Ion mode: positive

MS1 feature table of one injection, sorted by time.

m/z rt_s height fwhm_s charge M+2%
374.290 427 4.5e1 4 - -
177.128 427 4.5e1 8 - -
387.154 427 3.8e1 4 - -
307.092 427 3.8e1 9 - -
386.159 427 2.3e1 7 - -
347.266 427 1.2e1 3 - -
213.154 428 5.3e1 8 - -
692.372 428 3.2e1 9 - -
621.437 428 3.0e1 4 - -
680.443 428 2.0e1 3 - -
706.372 428 1.6e1 3 - -
179.145 428 1.1e1 8 - -
159.120 429 4.1e1 7 - -
557.165 429 4.1e1 7 - -
346.261 429 3.5e1 6 - -
196.144 429 2.0e1 3 - -
107.087 429 1.4e1 5 - -
497.147 430 6.1e1 7 1 -
307.087 430 3.1e1 6 - -
719.377 430 1.3e1 6 - -
186.962 430 2.9e1 3 - -
163.040 430 1.3e1 8 - -
384.158 431 2.7e1 7 - -
133.105 431 2.1e1 4 - -
558.165 432 1.5e1 4 - -
266.066 432 6.2e1 5 - -
424.158 432 1.8e1 3 - -
709.394 432 1.5e1 5 - -
353.231 432 1.4e1 6 - -
257.193 433 4.3e1 5 - -
167.146 433 1.2e1 4 - -
360.278 433 4.5e1 4 - -
110.018 435 2.2e1 11 - -
115.969 435 1.9e1 10 - -
100.509 437 1.9e1 12 - -
145.933 437 1.2e1 7 - -
130.969 438 5.0e1 33 - -
171.996 438 1.2e1 5 - -
169.981 438 1.3e1 3 - -
186.959 439 4.3e1 7 - -
115.964 439 2.0e1 11 - -
111.987 439 2.0e1 8 - -
102.091 440 2.4e1 6 - -
331.082 440 1.6e1 4 - -
201.010 442 2.5e1 5 - -
142.963 442 1.1e1 6 - -
155.004 443 3.3e1 7 - -
100.510 443 1.8e1 9 - -
182.984 445 2.6e1 8 - -
186.959 446 4.1e1 7 - -
145.932 446 1.1e1 7 - -
127.038 446 1.1e1 8 - -
159.968 446 1.5e1 3 - -
473.141 448 1.7e1 5 - -
112.962 448 1.1e1 4 - -
323.085 448 4.7e1 5 - -
183.136 448 1.1e1 4 - -
111.522 449 1.4e1 4 - -
110.020 450 2.6e1 17 - -
115.968 450 1.5e1 3 - -
1097.566 451 2.3e1 7 - -
599.169 451 1.3e1 3 - -
489.358 452 4.2e1 4 1 -
1098.548 452 2.5e1 2 - -
699.427 452 2.2e1 5 - -
1100.568 452 2.1e1 4 - -
348.283 452 5.9e1 5 - -
177.131 452 5.8e1 9 - -
683.473 452 4.6e1 5 - -
133.098 452 3.4e1 6 - -
171.102 452 2.8e1 7 - -
211.139 452 2.0e1 5 - -
880.287 452 2.0e1 5 - -
121.101 452 1.5e1 6 - -
362.300 453 4.8e1 7 - -
596.298 453 2.3e1 5 - -
597.314 453 1.3e1 5 - -
712.410 453 4.7e1 5 - -
102.094 453 2.1e1 11 - -
684.486 453 1.7e1 7 - -
253.078 453 1.6e1 6 - -
196.590 453 1.3e1 5 - -
159.117 454 4.5e1 8 - -
367.147 454 2.5e1 6 - -
615.305 454 2.5e1 6 - -
139.992 454 1.5e1 3 - -
324.092 454 2.3e1 9 - -
251.075 454 1.4e1 4 - -
613.302 455 4.7e1 6 - -
362.294 455 4.5e1 7 - -
615.322 455 2.0e1 5 - -
211.143 455 2.0e1 7 - -
186.956 455 2.5e1 4 - -
111.986 455 1.3e1 4 - -
496.214 457 3.2e1 4 - -
151.113 457 1.8e1 3 - -
278.226 457 4.6e1 5 - -
376.311 457 3.0e1 5 - -
720.395 457 2.8e1 4 - -
137.134 458 4.9e1 5 - -
348.282 458 3.3e1 3 - -
100.507 458 1.6e1 5 - -
297.238 458 1.4e1 6 - -
719.404 458 6.1e1 5 - -
133.102 458 6.0e1 6 - -
135.120 458 5.8e1 7 - -
119.088 458 5.3e1 8 - -
480.236 458 5.2e1 2 - -
596.321 458 3.7e1 6 - -
115.079 458 1.3e1 6 - -
603.324 459 5.1e1 5 - -
121.104 459 3.4e1 5 - -
107.088 459 2.3e1 3 - -
273.078 459 3.5e1 3 - -
151.116 459 1.9e1 3 - -
137.097 459 1.1e1 4 - -
268.080 460 3.6e1 6 - -
386.179 460 2.0e1 5 - -
309.106 460 1.9e1 8 - -
387.178 460 5.5e1 3 - -
213.147 460 4.4e1 4 - -
354.248 460 4.3e1 4 - -
167.146 460 3.0e1 6 - -
196.140 460 2.3e1 4 - -
259.210 461 1.3e1 5 - -
488.246 461 1.1e1 6 - -
566.317 461 1.1e1 5 - -
105.072 462 2.5e1 9 - -
128.956 463 3.8e1 9 - -
186.959 463 2.3e1 4 - -
452.249 463 1.3e1 6 - -
111.987 463 1.8e1 4 - -
467.282 464 2.3e1 6 - -
268.081 464 3.1e1 4 - -
536.164 465 1.8e1 6 - -
133.104 465 2.6e1 4 - -
268.086 466 4.1e1 6 - -
137.135 466 3.9e1 4 - -
310.093 466 1.7e1 4 - -
1705.368 466 1.3e1 3 - -
107.088 466 1.3e1 3 - -
102.092 467 2.6e1 14 - -
139.992 467 2.1e1 7 - -
155.003 468 2.9e1 2 - -
186.964 469 3.4e1 4 - -
111.983 470 1.8e1 20 - -
112.018 471 4.1e1 11 - -
602.352 471 4.0e1 6 - -
182.986 471 2.5e1 7 - -
201.013 471 1.9e1 8 - -
682.259 471 1.8e1 4 - -
257.232 472 4.5e1 6 - -
640.254 472 2.0e1 5 - -
273.228 472 1.7e1 5 - -
128.954 472 4.7e1 18 - -
505.284 472 2.9e1 13 - -
241.883 472 1.4e1 5 - -
312.116 473 1.1e1 6 - -
531.296 473 5.7e1 8 1 -
485.293 473 3.1e1 7 - -
636.236 473 2.6e1 5 - -
547.290 473 2.5e1 6 - -
111.521 473 1.4e1 23 - -
607.305 474 3.0e1 10 1 -
201.011 474 2.8e1 5 - -
565.291 474 2.2e1 4 - -
100.510 474 2.2e1 14 - -
115.966 474 1.3e1 4 - -
511.273 474 1.2e1 4 - -
299.238 474 2.0e1 5 - -
201.016 475 2.4e1 7 - -
513.283 475 2.2e1 4 - -
102.092 475 2.0e1 14 - -
158.002 475 2.1e1 6 - -
155.000 477 3.3e1 12 - -
171.999 477 1.3e1 5 - -
602.361 478 2.9e1 3 - -
679.266 478 2.0e1 7 - -
143.966 478 1.4e1 4 - -
258.236 478 1.2e1 3 - -
576.216 478 1.4e1 4 - -
139.988 479 1.4e1 3 - -
100.510 479 2.3e1 5 - -
640.259 479 1.5e1 7 - -
680.278 480 2.1e1 8 - -
115.968 481 2.1e1 28 - -
513.287 481 1.7e1 4 - -
531.290 482 4.4e1 3 - -
603.357 482 1.4e1 7 - -
186.962 482 3.3e1 4 - -
679.273 482 2.0e1 4 - -
607.317 483 2.3e1 5 - -
201.011 483 2.8e1 14 - -
114.973 483 1.4e1 11 - -
547.287 484 2.2e1 3 - -
636.238 484 1.9e1 4 - -
111.987 485 1.8e1 7 - -
169.982 485 1.3e1 5 - -
158.006 485 2.1e1 16 - -
139.990 485 1.8e1 6 - -
186.959 486 3.7e1 6 - -
185.988 486 1.8e1 6 - -
171.996 486 1.1e1 3 - -
155.002 487 3.2e1 7 - -
467.288 488 1.8e1 4 - -
112.017 489 4.1e1 24 - -
182.986 490 2.5e1 6 - -
159.970 491 2.2e1 4 - -
130.970 491 4.5e1 10 - -
143.965 492 1.3e1 5 - -
128.953 493 5.1e1 22 - -
112.964 493 1.6e1 4 - -
185.989 494 1.7e1 6 - -
241.881 494 1.8e1 4 - -
102.094 495 1.8e1 17 - -
156.969 495 1.7e1 3 - -
158.006 495 1.7e1 4 - -
228.204 496 3.7e1 6 - -
228.196 497 3.3e1 8 - -
186.958 498 3.2e1 6 - -
111.985 498 2.0e1 7 - -
241.885 498 1.9e1 3 - -
201.011 499 3.0e1 6 - -
115.970 500 1.7e1 4 - -
186.963 501 3.7e1 6 - -
111.521 502 1.5e1 12 - -
184.985 503 1.3e1 5 - -
110.019 503 3.1e1 57 - -
169.981 503 1.5e1 6 - -
241.886 504 1.7e1 7 - -
258.889 504 1.1e1 8 - -
128.955 505 5.0e1 25 - -
159.971 505 1.4e1 3 - -
145.932 505 1.1e1 3 - -
114.971 506 1.3e1 5 - -
112.017 506 4.1e1 14 - -
115.967 507 2.3e1 9 - -
155.001 507 2.9e1 5 - -
184.990 508 1.2e1 7 - -
102.092 509 1.8e1 6 - -
186.959 510 3.8e1 5 - -
111.985 510 2.7e1 3 - -
182.988 510 2.7e1 9 - -
143.962 510 1.8e1 5 - -
112.963 512 1.5e1 7 - -
114.970 513 1.1e1 7 - -
100.510 513 2.4e1 25 - -
102.092 513 2.0e1 4 - -
111.989 514 1.9e1 4 - -
115.969 515 1.9e1 6 - -
265.104 515 1.5e1 4 - -
113.062 515 1.3e1 4 - -
158.005 515 1.7e1 16 - -
185.983 517 1.7e1 5 - -
1461.633 518 1.9e1 4 - -
155.001 520 3.8e1 13 - -
158.006 520 2.0e1 11 - -
143.964 520 1.6e1 3 - -
111.984 520 2.2e1 8 - -
158.002 520 1.6e1 6 - -
184.991 521 1.8e1 4 - -
159.964 521 1.4e1 5 - -
130.969 521 4.8e1 26 - -
201.011 521 3.2e1 19 - -
110.021 521 2.7e1 7 - -
111.522 522 1.8e1 10 - -
145.937 522 1.2e1 5 - -
115.966 523 2.1e1 3 - -
115.968 524 2.3e1 13 - -
241.885 525 2.0e1 4 - -
159.971 526 1.3e1 5 - -
182.985 527 2.8e1 3 - -
156.979 528 1.3e1 4 - -
139.987 528 2.2e1 6 - -
159.975 528 1.5e1 2 - -
184.986 529 1.7e1 8 - -
169.983 529 1.4e1 3 - -
111.985 529 2.1e1 9 - -
112.017 530 4.8e1 5 - -
130.967 530 3.9e1 4 - -
186.961 530 3.8e1 22 - -
130.010 530 1.2e1 16 - -
142.966 531 1.4e1 7 - -
449.274 531 1.1e1 5 - -
113.017 531 1.1e1 5 - -
111.520 532 1.5e1 4 - -
143.963 533 1.8e1 5 - -
114.973 533 1.3e1 6 - -
288.253 533 1.1e1 3 - -
158.008 533 1.5e1 6 - -
186.966 534 4.1e1 4 - -
201.011 534 2.5e1 6 - -
130.969 536 4.4e1 16 - -
139.988 536 2.2e1 9 - -
114.969 537 1.3e1 4 - -
182.983 538 2.6e1 10 - -
112.516 538 1.2e1 3 - -
185.987 539 2.3e1 15 - -
201.008 539 2.5e1 4 - -
115.970 539 2.0e1 6 - -
425.144 539 1.9e1 12 - -
488.118 539 1.1e1 5 - -
153.988 539 1.1e1 4 - -
425.135 540 2.2e1 5 - -
147.068 540 2.0e1 9 - -
790.376 540 5.5e1 9 1 -
486.107 540 4.8e1 3 - -
405.221 540 3.5e1 4 - -
475.251 540 2.2e1 5 - -
169.977 540 1.6e1 3 - -
792.400 540 1.3e1 4 - -
468.239 541 2.0e1 4 - -
433.248 541 5.8e1 12 - -
102.092 541 2.2e1 28 - -
158.003 541 1.6e1 4 - -
111.519 542 1.6e1 3 - -
222.057 543 1.1e1 5 - -
142.959 543 1.1e1 6 - -
486.104 544 3.9e1 5 - -
143.963 544 1.6e1 4 - -
158.008 544 1.5e1 6 - -
184.985 544 1.6e1 7 - -
241.893 545 2.3e1 5 - -
112.962 545 1.9e1 5 - -
419.234 546 4.4e1 16 - -
111.521 546 2.0e1 17 - -
115.967 547 2.3e1 10 - -
143.957 547 1.8e1 5 - -
140.994 548 1.3e1 3 - -
791.384 549 1.6e1 6 - -
185.987 551 1.4e1 4 - -
139.990 551 2.6e1 9 - -
112.520 551 1.2e1 7 - -
159.971 552 1.5e1 4 - -
158.003 552 1.2e1 7 - -
404.213 554 6.0e1 7 - -
130.012 554 1.2e1 6 - -
243.885 555 1.0e1 5 - -
201.013 555 2.8e1 13 - -
790.389 555 2.6e1 3 - -
182.981 555 2.1e1 2 - -
410.178 555 1.6e1 6 - -
142.966 555 1.5e1 2 - -
419.227 556 4.6e1 7 - -
410.160 556 1.4e1 5 - -
139.991 558 2.0e1 3 - -
110.020 559 3.2e1 22 - -
186.961 560 3.6e1 10 - -
115.966 561 2.1e1 4 - -
117.960 561 1.3e1 4 - -
258.883 561 1.1e1 5 - -
110.018 562 3.0e1 15 - -
130.969 563 4.9e1 20 - -
155.000 564 3.9e1 19 - -
275.205 564 1.1e1 3 - -
182.988 565 2.9e1 3 - -
112.520 565 1.1e1 11 - -
387.182 566 1.3e1 7 - -
139.987 566 2.3e1 5 - -
111.522 567 1.6e1 8 - -
113.019 569 1.1e1 6 - -
169.985 570 1.5e1 6 - -
159.978 570 1.1e1 3 - -
155.000 570 2.9e1 8 - -
158.006 571 2.0e1 4 - -
102.095 571 1.6e1 5 - -
128.953 573 3.6e1 5 - -
115.967 573 2.5e1 12 1 -
112.523 574 1.2e1 3 - -
141.000 574 1.1e1 3 - -
201.011 575 2.7e1 3 - -
130.970 575 4.1e1 11 - -
128.957 576 4.6e1 3 - -
139.986 578 2.9e1 7 - -
143.962 578 2.5e1 8 - -
112.960 578 1.1e1 9 - -
171.996 579 1.2e1 17 - -
169.982 580 1.5e1 5 - -
241.891 580 2.5e1 4 - -
158.006 581 1.7e1 6 - -
110.020 581 3.1e1 8 - -
184.988 581 1.5e1 4 - -
194.124 581 1.1e1 4 - -
258.893 582 1.1e1 6 - -
139.987 582 2.2e1 3 - -
102.093 582 2.0e1 33 - -
169.984 582 1.2e1 5 - -
185.988 582 1.2e1 3 - -
145.934 583 1.2e1 7 - -
128.954 584 4.7e1 10 - -
117.966 585 1.1e1 3 - -
943.911 585 1.3e1 6 - -
183.084 586 4.9e1 5 - -
185.992 586 2.0e1 5 - -
110.018 586 3.1e1 5 - -
182.979 587 2.6e1 5 - -
154.996 587 3.9e1 3 - -
130.970 587 3.7e1 15 - -
110.020 588 3.9e1 11 - -
111.984 589 2.3e1 10 - -
